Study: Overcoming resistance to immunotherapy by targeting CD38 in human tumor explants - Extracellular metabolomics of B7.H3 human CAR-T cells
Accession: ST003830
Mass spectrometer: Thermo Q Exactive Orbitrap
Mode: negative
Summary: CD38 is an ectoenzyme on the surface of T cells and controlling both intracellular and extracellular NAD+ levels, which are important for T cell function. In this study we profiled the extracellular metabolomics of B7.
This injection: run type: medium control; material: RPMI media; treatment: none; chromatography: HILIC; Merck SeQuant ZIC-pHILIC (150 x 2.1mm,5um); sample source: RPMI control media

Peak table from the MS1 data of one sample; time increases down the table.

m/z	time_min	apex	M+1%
540.141	9.05	1.9e6	-
268.103	9.05	1.8e6	-
532.155	9.05	1.6e6	-
527.122	9.05	1.4e6	36
122.061	9.05	1.3e6	-
92.047	9.05	1.2e6	-
526.125	9.05	1.0e6	-
336.062	9.05	7.6e5	-
178.072	9.05	6.6e5	-
371.099	9.05	4.5e5	-
159.030	9.07	2.0e6	-
197.808	9.07	1.8e6	-
176.071	9.07	1.1e6	-
449.077	9.07	1.1e6	-
199.805	9.07	8.9e5	-
165.029	9.07	8.0e5	-
187.022	9.07	4.9e5	-
116.071	9.09	1.7e6	-
135.045	9.09	1.4e6	-
172.061	9.09	1.3e6	-
111.008	9.09	1.1e6	-
298.114	9.09	6.4e5	-
268.067	9.09	6.1e5	-
239.077	9.09	5.6e5	-
405.079	9.09	3.6e5	-
112.040	9.11	1.0e6	-
381.084	9.11	6.4e5	-
207.050	9.11	5.0e5	-
140.035	9.11	4.6e5	-
211.082	9.11	4.0e5	-
164.071	9.12	1.4e6	-
493.100	9.12	1.1e6	-
317.024	9.12	9.2e5	-
177.040	9.12	8.3e5	-
295.007	9.12	7.6e5	-
184.061	9.12	6.9e5	-
330.051	9.12	5.7e5	-
137.024	9.12	5.3e5	-
187.042	9.12	4.2e5	-
208.934	9.12	3.9e5	-
103.040	9.12	3.1e5	-
331.048	9.14	2.2e6	-
293.010	9.14	2.1e6	-
264.072	9.14	1.9e6	-
115.040	9.14	1.7e6	-
72.993	9.14	1.6e6	-
249.025	9.14	1.3e6	-
225.061	9.14	1.2e6	-
151.984	9.14	1.1e6	-
141.018	9.14	9.7e5	-
153.017	9.14	9.2e5	-
255.072	9.14	9.1e5	-
425.063	9.14	9.0e5	-
299.098	9.14	7.9e5	-
167.035	9.14	7.0e5	-
239.022	9.14	6.7e5	-
107.035	9.14	6.2e5	-
221.066	9.14	5.6e5	-
281.087	9.14	5.2e5	-
483.091	9.14	5.0e5	-
381.101	9.14	4.9e5	-
138.056	9.14	4.3e5	-
216.050	9.14	3.0e5	-
162.040	9.14	2.6e5	-
148.991	9.16	1.7e6	-
341.109	9.16	1.2e6	-
335.062	9.16	1.1e6	-
127.040	9.16	8.9e5	-
221.012	9.16	7.3e5	-
155.035	9.16	7.2e5	-
180.066	9.16	6.5e5	-
407.083	9.16	3.9e5	-
137.035	9.16	3.8e5	-
203.056	9.16	3.8e5	-
199.061	9.16	3.8e5	-
481.099	9.16	3.6e5	-
154.051	9.16	3.6e5	-
139.003	9.16	3.4e5	-
157.050	9.18	4.6e5	-
366.072	9.18	3.8e5	-
351.121	9.18	3.4e5	-
81.034	9.18	3.3e5	-
229.035	9.18	3.0e5	-
170.046	9.18	2.9e5	-
463.093	9.18	2.7e5	-
205.052	9.20	1.7e6	-
546.171	9.20	1.6e6	-
103.003	9.20	1.4e6	-
141.019	9.20	1.4e6	-
265.056	9.20	1.3e6	-
132.038	9.20	1.1e6	-
110.025	9.20	9.0e5	-
435.078	9.20	8.2e5	-
123.009	9.20	7.2e5	-
141.004	9.20	5.9e5	-
139.040	9.20	5.7e5	-
166.051	9.20	5.0e5	-
391.069	9.20	5.0e5	-
109.029	9.20	4.4e5	-
246.062	9.20	4.2e5	-
197.045	9.20	4.1e5	-
234.062	9.20	4.0e5	-
332.051	9.20	3.8e5	-
111.045	9.20	3.7e5	-
151.040	9.20	3.3e5	-
164.028	9.20	3.2e5	-
123.045	9.20	3.1e5	-
97.029	9.22	2.5e6	-
155.994	9.22	1.5e6	-
445.082	9.22	1.3e6	-
321.079	9.22	1.0e6	-
395.099	9.22	1.0e6	-
282.033	9.22	9.8e5	-
227.103	9.22	8.2e5	-
168.066	9.22	7.7e5	-
511.110	9.22	4.5e5	-
471.078	9.22	4.0e5	-
158.061	9.22	4.0e5	-
162.056	9.22	3.7e5	-
263.040	9.22	3.7e5	-
189.051	9.22	3.3e5	-
553.160	9.22	3.2e5	-
248.077	9.22	3.0e5	-
214.072	9.22	2.8e5	-
554.158	9.24	2.1e6	-
245.030	9.24	1.7e6	14
350.078	9.24	1.2e6	-
126.027	9.24	5.4e5	-
377.072	9.24	3.9e5	-
249.061	9.24	3.8e5	-
110.072	9.24	3.4e5	-
347.108	9.24	2.8e5	-
396.095	9.24	2.6e5	-
239.065	9.26	1.4e6	-
361.007	9.26	1.2e6	-
227.064	9.26	1.2e6	-
175.061	9.26	1.1e6	-
300.120	9.26	1.0e6	-
340.125	9.26	8.0e5	-
237.124	9.26	7.3e5	-
205.017	9.26	7.2e5	-
395.083	9.26	6.8e5	-
333.063	9.26	5.6e5	-
365.090	9.26	5.4e5	-
371.071	9.26	5.3e5	-
335.095	9.26	4.6e5	-
164.056	9.26	4.6e5	-
307.047	9.26	4.3e5	-
181.050	9.26	4.1e5	-
397.079	9.26	4.0e5	-
157.123	9.26	3.8e5	-
276.072	9.26	3.7e5	-
453.105	9.26	2.7e5	-
323.079	9.28	2.7e6	12
495.163	9.28	1.8e6	21
320.067	9.28	1.6e6	-
145.053	9.28	1.5e6	-
145.051	9.28	1.3e6	-
535.156	9.28	7.8e5	-
145.042	9.28	7.5e5	-
349.077	9.28	7.1e5	-
435.143	9.28	6.7e5	-
332.114	9.28	6.5e5	-
378.085	9.28	6.0e5	-
494.166	9.28	5.6e5	-
187.072	9.28	5.4e5	-
433.079	9.28	5.1e5	-
315.100	9.28	4.8e5	-
192.066	9.28	4.4e5	-
362.089	9.28	4.0e5	-
131.091	9.28	3.5e5	-
423.093	9.28	3.5e5	-
115.021	9.28	3.3e5	-
187.061	9.28	3.1e5	-
291.083	9.28	3.0e5	-
329.096	9.28	2.7e5	-
109.040	9.30	2.0e6	-
481.164	9.30	2.0e6	-
230.067	9.30	1.7e6	-
125.035	9.30	1.6e6	-
329.087	9.30	1.3e6	-
181.038	9.30	1.1e6	-
322.083	9.30	8.7e5	-
449.122	9.30	8.6e5	-
259.045	9.30	7.5e5	-
481.148	9.30	7.2e5	-
319.027	9.30	6.8e5	-
348.074	9.30	5.2e5	-
130.998	9.30	4.7e5	-
212.056	9.30	4.4e5	-
229.044	9.30	4.2e5	-
72.045	9.30	3.6e5	-
183.035	9.30	3.3e5	-
291.131	9.32	2.4e6	-
247.093	9.32	1.5e6	-
99.045	9.32	1.5e6	-
459.169	9.32	1.4e6	39
101.072	9.32	1.4e6	-
165.019	9.32	1.1e6	-
121.029	9.32	8.5e5	-
183.017	9.32	6.8e5	-
395.112	9.32	5.1e5	-
507.127	9.32	4.6e5	-
307.078	9.32	4.1e5	-
150.056	9.32	4.1e5	-
84.045	9.32	3.4e5	-
144.030	9.32	3.2e5	-
215.067	9.33	1.0e6	-
299.024	9.33	9.2e5	-
188.104	9.33	7.7e5	-
218.067	9.33	6.5e5	-
458.125	9.33	6.4e5	-
217.083	9.33	6.0e5	-
87.045	9.33	5.7e5	-
275.088	9.33	5.6e5	-
245.077	9.33	5.2e5	-
126.019	9.33	5.1e5	-
313.099	9.33	5.1e5	-
627.222	9.33	4.9e5	-
454.137	9.33	4.4e5	-
649.216	9.33	3.5e5	-
171.077	9.33	3.4e5	-
289.067	9.33	3.2e5	-
101.027	9.33	2.9e5	-
497.137	9.33	2.9e5	-
293.099	9.35	2.8e6	-
145.110	9.35	8.9e5	-
294.993	9.35	7.8e5	-
313.100	9.35	5.8e5	-
188.020	9.35	4.9e5	-
137.072	9.35	3.7e5	-
487.177	9.35	3.4e5	-
356.149	9.35	3.0e5	-
114.019	9.37	2.9e6	-
319.078	9.37	1.1e6	-
267.048	9.37	1.1e6	-
292.058	9.37	1.0e6	-
98.025	9.37	9.3e5	-
337.088	9.37	6.6e5	-
259.057	9.37	4.9e5	-
198.077	9.37	3.8e5	-
395.063	9.37	3.6e5	-
100.040	9.39	2.3e6	-
311.109	9.39	9.7e5	-
208.985	9.39	9.4e5	-
126.056	9.39	9.3e5	-
108.045	9.39	8.9e5	-
257.077	9.39	5.3e5	-
329.032	9.39	5.3e5	-
185.041	9.39	5.0e5	-
203.067	9.39	4.3e5	-
450.106	9.39	4.1e5	-
210.983	9.39	3.8e5	-
467.148	9.39	3.5e5	-
153.067	9.39	3.3e5	-
209.093	9.39	3.1e5	-
345.027	9.39	3.0e5	-
445.153	9.39	3.0e5	-
299.097	9.41	2.7e6	12
228.993	9.41	1.1e6	-
300.039	9.41	9.7e5	-
343.076	9.41	9.3e5	-
371.083	9.41	8.3e5	-
348.062	9.41	8.3e5	-
305.062	9.41	5.5e5	-
361.058	9.41	5.1e5	-
357.026	9.41	4.8e5	-
165.067	9.41	4.2e5	-
315.071	9.41	3.3e5	-
373.057	9.41	2.8e5	-
271.003	9.41	2.7e5	-
294.102	9.41	2.7e5	-
374.041	9.43	2.3e6	-
319.047	9.43	1.3e6	16
175.014	9.43	1.2e6	-
132.043	9.43	7.3e5	-
374.053	9.43	6.3e5	-
175.037	9.43	6.0e5	-
222.043	9.43	5.4e5	-
365.036	9.43	4.5e5	-
175.051	9.43	4.1e5	-
323.073	9.43	3.8e5	-
146.082	9.43	3.3e5	-
278.042	9.43	2.9e5	-
236.105	9.43	2.8e5	-
318.051	9.43	2.7e5	-
334.046	9.43	2.7e5	-
201.021	9.45	1.8e6	-
356.976	9.45	9.6e5	-
123.056	9.45	7.7e5	-
111.020	9.45	7.6e5	-
335.042	9.45	6.8e5	-
437.020	9.45	4.8e5	-
200.024	9.45	4.6e5	-
189.004	9.45	4.4e5	-
333.027	9.45	4.0e5	-
355.979	9.45	2.5e5	-
153.028	9.47	2.2e6	-
339.057	9.47	1.7e6	21
285.081	9.47	1.3e6	-
278.002	9.47	9.9e5	-
171.026	9.47	4.7e5	-
322.021	9.47	4.5e5	-
442.120	9.47	3.1e5	-
369.056	9.47	2.9e5	-
344.043	9.47	2.7e5	-
183.077	9.47	2.5e5	-
316.036	9.49	2.3e6	-
373.039	9.49	1.4e6	-
309.046	9.49	8.2e5	-
346.046	9.49	7.3e5	-
372.030	9.49	3.5e5	-
328.052	9.49	3.0e5	-
255.114	9.49	2.9e5	-
329.060	9.51	1.3e6	20
253.002	9.51	7.2e5	-
197.006	9.51	4.6e5	-
131.054	9.51	3.1e5	-
391.052	9.51	3.1e5	-
175.018	9.53	2.6e6	-
307.114	9.53	2.6e6	-
452.095	9.53	1.3e6	-
309.080	9.53	1.1e6	-
175.086	9.53	5.4e5	-
234.991	9.53	3.5e5	-
325.041	9.53	3.2e5	-
341.072	9.53	2.9e5	-
96.009	9.53	2.9e5	-
867.862	9.53	2.8e5	-
443.078	9.53	2.7e5	-
175.088	9.54	4.5e5	-
211.001	9.54	4.1e5	-
157.050	9.54	3.5e5	-
174.965	9.54	3.3e5	-
337.077	9.56	5.8e5	-
349.041	9.56	5.3e5	-
123.902	9.56	4.4e5	-
345.937	9.56	2.8e5	-
261.072	9.58	2.7e6	-
76.970	9.58	1.8e6	-
432.673	9.58	5.5e5	53
91.040	9.60	3.1e5	-
132.868	9.60	2.6e5	-
866.357	9.62	1.3e6	78
337.041	9.62	8.7e5	14
577.233	9.62	7.9e5	106
385.062	9.62	5.9e5	-
383.047	9.62	4.8e5	-
336.057	9.62	2.9e5	-
166.054	9.64	7.8e5	-
243.062	9.64	4.7e5	-
201.099	9.64	4.6e5	-
432.924	9.64	4.6e5	-
258.920	9.64	4.2e5	-
247.081	9.64	2.7e5	-
254.015	9.64	2.6e5	-
265.082	9.66	1.8e6	-
324.093	9.66	1.2e6	-
100.985	9.66	8.8e5	-
194.045	9.66	3.7e5	-
258.070	9.68	2.9e5	-
133.014	9.70	2.2e6	-
367.105	9.70	1.1e6	-
193.035	9.70	9.5e5	-
177.040	9.70	6.4e5	-
353.090	9.70	5.9e5	-
236.988	9.70	5.5e5	-
291.072	9.70	4.7e5	-
275.088	9.70	3.1e5	-
307.030	9.70	3.0e5	-
379.069	9.72	1.4e6	-
217.030	9.72	1.4e6	-
340.125	9.72	1.3e6	-
321.063	9.72	1.3e6	-
351.074	9.72	6.5e5	-
208.934	9.72	5.3e5	-
307.114	9.72	4.6e5	-
378.073	9.72	4.0e5	-
229.035	9.72	3.2e5	-
361.007	9.72	3.1e5	-
210.041	9.72	2.8e5	-
377.086	9.72	2.7e5	-
364.057	9.72	2.7e5	-
323.062	9.74	2.4e6	12
284.098	9.74	1.8e6	-
231.059	9.74	1.1e6	-
175.061	9.74	8.0e5	-
292.084	9.74	5.8e5	-
288.053	9.74	4.7e5	-
204.051	9.74	3.4e5	-
272.086	9.74	3.3e5	-
378.085	9.74	3.2e5	-
320.079	9.74	3.1e5	-
219.051	9.76	2.9e6	9
305.051	9.76	1.7e6	12
171.030	9.76	1.6e6	-
217.063	9.76	1.4e6	-
365.053	9.76	1.0e6	-
209.030	9.76	9.9e5	-
153.019	9.76	9.4e5	-
